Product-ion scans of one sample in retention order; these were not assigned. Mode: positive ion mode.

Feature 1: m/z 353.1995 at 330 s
mz,intensity
83.0906,132
84.0884,74
85.0990,234
95.0836,234
109.1029,199
110.1041,105
132.0933,74
152.9604,130
165.1636,163
165.1815,114
167.0108,83
183.1759,802
193.9894,143
213.1384,128
227.2009,999
228.2037,300
229.2046,159
294.1729,87
309.2201,70
310.1787,77
318.0782,68
351.2405,172

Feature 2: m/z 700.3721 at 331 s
mz,intensity
109.1021,136
116.0130,162
156.0070,193
183.1760,517
190.9611,152
193.0161,593
194.0171,168
226.9917,133
227.1993,330
241.1330,162
275.1573,181
281.1718,155
333.2019,108
335.9801,95
337.2567,143
353.1971,193
355.2079,178
370.2261,114
375.1808,999
375.2327,171
375.2668,162
375.9090,111
376.1853,266
376.2522,162
377.1821,89
387.1934,114
391.1450,428
392.1432,133
393.1978,165
393.3053,304
397.1655,108
409.1527,308
410.1581,76
427.1756,149
461.3202,86
517.1439,127

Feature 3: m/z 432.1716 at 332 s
mz,intensity
100.1209,142
120.0888,142
164.9528,117
180.9450,107
190.9724,157
208.9798,338
210.9730,222
226.9886,103
227.9902,103
238.8048,80
239.1374,78
245.0084,107
250.9710,237
257.1406,109
282.2760,84
283.2792,103
365.1447,87
366.1293,91
370.2338,109
391.1473,424
391.2724,163
392.1525,208
393.1504,93
401.1413,126
409.0677,80
409.1577,999
409.2141,82
409.4056,146
409.4377,117
410.1591,128
411.0864,82
412.8278,76
421.6803,99
427.1649,198
429.1594,103
430.1649,109

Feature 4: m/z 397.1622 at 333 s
mz,intensity
159.1087,88
207.9806,48
263.1718,116
271.2242,55
283.1788,53
294.2784,44
294.3058,23
295.2796,58
296.9857,66
297.2701,62
297.8943,43
341.1671,55
353.1606,44
397.1616,999

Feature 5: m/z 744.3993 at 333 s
mz,intensity
193.0135,679
194.0171,95
195.0156,80
210.9730,73
226.9888,71
227.1979,80
227.2323,73
228.1974,70
228.2424,107
268.2577,124
269.2630,162
276.9641,81
290.2429,89
314.9340,80
327.7340,73
335.3006,71
337.1143,73
370.2223,95
371.3268,117
375.1789,999
376.1805,357
377.1926,232
379.0003,689
379.0608,80
380.0213,74
381.0204,78
383.0035,133
388.2777,119
393.3097,375
397.1554,165
409.1555,70
418.1809,77
453.1499,85
561.1694,163
563.1639,73
721.2780,73

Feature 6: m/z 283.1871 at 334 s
mz,intensity
85.0974,193
127.1434,161
237.1057,186
240.2365,363
243.1373,135
247.2401,173
283.1889,999

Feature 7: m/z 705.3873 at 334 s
mz,intensity
95.0834,360
98.0194,82
110.0969,99
165.1634,135
174.2057,95
177.1092,93
180.0688,115
183.1732,799
183.2009,123
184.1755,95
212.9728,75
227.1990,862
228.1732,130
228.2007,106
265.1749,132
268.2658,123
352.2643,165
353.2010,999
354.2033,322
354.2462,135
355.2089,141
371.2977,77
377.1779,132
393.2802,187
393.3132,101
394.3177,106
397.1620,399
398.1698,165
399.1604,157
400.0269,82
409.1479,121
440.1672,104
452.7391,95
519.1233,93
652.2638,128
672.2463,95

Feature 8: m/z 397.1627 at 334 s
mz,intensity
140.0677,108
183.1659,197
190.9691,166
196.9819,206
207.2042,141
213.1440,105
217.0920,157
239.1334,194
265.1166,77
266.9941,61
332.2225,145
339.2198,120
352.1523,74
379.1766,43
380.2187,157
382.2138,145
391.8937,95
395.2342,160
397.1630,999

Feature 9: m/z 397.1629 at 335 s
mz,intensity
181.0654,132
194.9541,150
195.0097,179
215.8987,19
217.1917,197
245.1473,169
266.1245,72
294.2785,213
295.2888,122
315.1280,103
316.8879,116
333.1510,157
335.9327,191
338.9308,125
345.2367,88
353.1643,200
359.2463,169
361.1479,113
362.1346,113
364.8218,132
374.1457,213
374.1726,100
378.3025,160
379.2233,106
381.2818,110
391.8506,25
397.1620,999

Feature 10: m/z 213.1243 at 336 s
mz,intensity
99.0813,423
125.9873,312
191.1096,391
213.1273,999

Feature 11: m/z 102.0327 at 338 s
mz,intensity
79.0155,436
84.9621,442
88.0222,999
97.0241,114

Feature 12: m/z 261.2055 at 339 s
mz,intensity
117.0929,148
127.1077,150
145.1243,108
162.0058,117
185.1523,999
185.1780,137
186.1528,320
203.0334,127
221.0263,67
241.1641,150
261.2021,150

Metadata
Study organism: Homo sapiens
Instrument: maXis
Run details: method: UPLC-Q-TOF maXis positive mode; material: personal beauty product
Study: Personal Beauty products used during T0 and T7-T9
